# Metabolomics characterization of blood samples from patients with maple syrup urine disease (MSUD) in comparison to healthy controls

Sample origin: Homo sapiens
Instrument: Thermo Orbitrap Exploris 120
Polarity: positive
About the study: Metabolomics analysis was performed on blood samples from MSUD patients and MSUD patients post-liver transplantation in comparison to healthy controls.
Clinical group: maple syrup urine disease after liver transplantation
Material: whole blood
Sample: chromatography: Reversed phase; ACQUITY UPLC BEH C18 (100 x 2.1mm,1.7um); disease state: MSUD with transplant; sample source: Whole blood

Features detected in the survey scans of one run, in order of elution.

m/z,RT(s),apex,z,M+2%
293.2111,113,1.0e6,1,-
569.3225,113,4.8e5,2,-
454.3893,113,4.5e5,1,-
518.2877,113,4.3e5,1,-
479.2471,113,3.7e5,2,-
329.2109,113,2.6e5,-,-
424.2693,113,2.3e5,-,-
283.1904,113,2.0e5,-,-
279.1956,113,1.7e5,-,-
318.1910,113,1.4e5,-,-
171.1016,113,1.4e5,-,-
358.3680,113,1.6e6,-,-
428.3007,113,1.5e6,1,-
402.2850,113,1.2e6,1,-
463.2329,113,9.8e5,-,-
478.2928,113,7.6e5,-,-
526.2650,113,6.2e5,1,-
496.3399,113,6.1e5,-,-
457.2339,113,4.0e5,2,-
109.5219,113,3.9e5,-,-
497.3069,113,3.7e5,-,-
350.2406,113,3.4e5,-,-
299.2005,113,3.2e5,-,-
430.3891,113,2.7e5,-,-
560.3179,113,2.0e5,-,-
376.3057,113,2.0e5,-,-
429.2245,113,1.8e5,-,-
192.1382,113,1.8e5,-,-
385.1676,113,1.8e5,-,-
225.1849,113,1.5e5,-,-
531.2203,113,1.4e5,-,-
314.2406,113,1.3e5,-,-
423.2144,113,1.0e6,1,-
367.2477,113,8.3e5,-,-
378.2406,113,5.1e5,-,-
369.2037,113,4.9e5,-,-
279.2318,113,4.9e5,-,-
362.2900,113,3.7e5,-,-
303.1737,113,3.5e5,-,-
179.1430,113,3.3e5,-,-
504.2410,113,2.7e5,-,-
167.9985,113,2.7e5,-,-
547.2913,113,2.3e5,-,-
483.7960,113,1.9e5,-,-
547.3098,113,1.8e5,-,-
323.2217,113,1.7e5,-,-
445.1985,113,1.5e5,-,-
151.0754,113,1.4e5,-,-
368.2432,113,1.1e6,1,-
297.2424,113,4.4e5,-,-
539.3541,113,3.7e5,-,-
275.2005,113,2.9e5,-,-
400.3057,113,2.8e5,-,-
413.1724,113,2.7e5,-,-
470.2416,113,2.7e5,-,-
385.2584,113,2.3e5,-,-
464.3134,113,1.5e5,-,-
500.3222,113,1.4e5,-,-
367.0739,114,3.8e5,-,-
403.2090,114,2.0e5,-,-
846.5494,114,1.7e5,-,-
472.3267,114,1.5e5,-,-
281.2111,114,1.2e5,-,-
370.2588,114,1.6e6,1,-
375.2142,114,1.3e6,1,-
330.2639,114,1.3e6,1,-
396.2744,114,9.8e5,1,-
430.3163,114,8.6e5,1,-
398.2900,114,8.5e5,1,-
372.2744,114,7.3e5,1,-
389.1725,114,6.3e5,1,-
99.0138,114,6.0e5,-,-
373.1985,114,6.0e5,-,-
392.2431,114,4.6e5,-,-
420.2744,114,3.3e5,-,-
546.3202,114,3.3e5,-,-
544.3034,114,2.8e5,-,-
221.1173,114,2.3e5,-,-
398.2538,114,2.1e5,-,-
368.2510,114,2.0e5,-,-
371.3268,114,1.5e5,-,-
267.1955,114,1.5e5,-,-
258.2065,114,1.3e5,-,-
307.2269,114,1.2e5,-,-
349.2373,114,1.6e6,-,-
391.1882,114,1.0e6,1,-
494.2878,114,6.5e5,1,-
462.2978,114,4.6e5,1,-
480.3086,114,4.2e5,-,-
297.1333,114,3.5e5,-,-
397.1988,114,3.4e5,-,-
431.2401,114,3.0e5,-,-
431.2064,114,2.9e5,-,-
251.1279,114,2.6e5,-,-
393.2037,114,2.5e5,-,-
528.3080,114,2.4e5,-,-
328.2482,114,2.3e5,-,-
409.2573,114,2.1e5,-,-
237.1849,114,2.0e5,-,-
547.3240,114,1.9e5,-,-
495.3796,114,1.8e5,-,-
452.3004,114,1.7e5,-,-
342.2638,114,1.5e5,-,-
317.1894,114,1.3e5,-,-
569.3047,114,1.2e5,-,-
830.5545,114,4.2e5,-,-
568.8165,114,3.4e5,-,-
556.3148,114,3.4e5,2,-
327.0081,114,3.2e5,-,-
426.2852,114,3.0e5,-,-
329.0052,114,2.6e5,-,-
539.3116,114,2.5e5,-,-
478.2572,114,2.2e5,-,-
447.2144,114,1.8e5,-,-
360.2744,114,1.8e5,-,-
356.2432,114,1.7e5,-,-
453.1882,114,1.5e5,-,-
479.2054,114,1.3e5,-,-
458.3114,114,1.3e5,-,-
464.2422,115,4.8e5,2,-
226.1802,115,1.3e5,-,-
362.2174,115,1.2e5,-,-
394.2588,115,3.9e5,-,-
469.1625,115,1.6e5,-,-
419.1832,115,1.5e5,-,-
155.9935,115,1.5e5,-,-
217.1223,115,1.3e5,-,-
313.2373,115,6.1e5,-,-
311.1853,115,3.3e5,-,-
563.3360,115,2.8e5,-,-
341.2111,115,2.1e5,-,-
539.8138,115,1.8e5,-,-
540.3027,115,1.8e5,-,-
831.5581,115,1.8e5,-,-
369.2633,115,1.7e5,-,-
553.3099,115,1.7e5,-,-
481.3122,115,1.4e5,-,-
313.2161,115,1.4e5,-,-
390.2487,115,1.4e5,-,-
581.3225,115,1.3e5,-,-
235.1330,116,6.1e5,-,-
409.1750,116,5.6e5,1,-
425.1490,116,5.5e5,-,-
568.3148,116,4.6e5,-,-
582.3304,116,3.4e5,2,-
575.3687,116,2.8e5,-,-
522.3555,116,2.6e5,-,-
540.3198,116,2.4e5,-,-
555.3071,116,1.9e5,-,-
445.2462,116,1.8e5,-,-
329.1497,116,1.6e5,-,-
177.1274,116,1.3e5,-,-
790.5599,116,1.3e6,1,15
485.2653,116,2.8e5,-,-
498.2729,116,2.6e5,-,-
507.2782,116,2.2e5,-,-
583.3378,116,2.0e5,-,-
465.1801,116,1.8e5,-,-
575.2769,116,1.7e5,-,-
577.3195,116,1.6e5,-,-
585.3178,116,1.4e5,-,-
460.2906,116,1.3e5,-,-
91.5047,116,1.2e5,-,-
404.2197,116,7.4e5,-,-
814.5605,116,4.1e5,1,-
808.5686,116,4.1e5,-,-
422.2900,116,2.9e5,-,-
135.0806,116,2.8e5,-,-
90.0085,116,2.8e5,-,-
262.0863,116,2.6e5,-,-
832.5705,116,2.4e5,1,-
549.8208,116,2.1e5,-,-
482.2069,116,2.1e5,-,-
506.2882,116,1.7e5,-,-
282.5996,116,1.6e5,-,-
201.1849,116,1.5e5,-,-
277.2162,116,9.2e5,-,-
351.1932,116,6.7e5,-,-
358.2952,116,5.7e5,1,-
561.3251,116,5.0e5,-,-
574.8672,116,3.9e5,-,-
510.2383,116,2.5e5,-,-
399.2138,116,2.5e5,-,-
454.3163,116,2.2e5,-,-
321.2425,116,1.6e5,-,-
816.5405,116,1.5e5,-,-
576.3124,116,1.5e5,-,-
789.5476,116,1.5e5,-,-
552.3018,116,1.4e5,-,-
367.1569,116,1.3e5,-,-
261.1850,116,1.3e5,-,-
119.0138,117,4.8e5,-,-
295.1904,117,4.4e5,-,-
358.2588,117,2.1e5,-,-
183.9883,117,1.8e5,-,-
848.5652,117,1.6e5,-,-
403.2450,117,1.6e5,-,-
256.2271,117,1.4e5,-,-
213.1487,117,1.2e5,-,-
541.3279,117,4.4e5,-,-
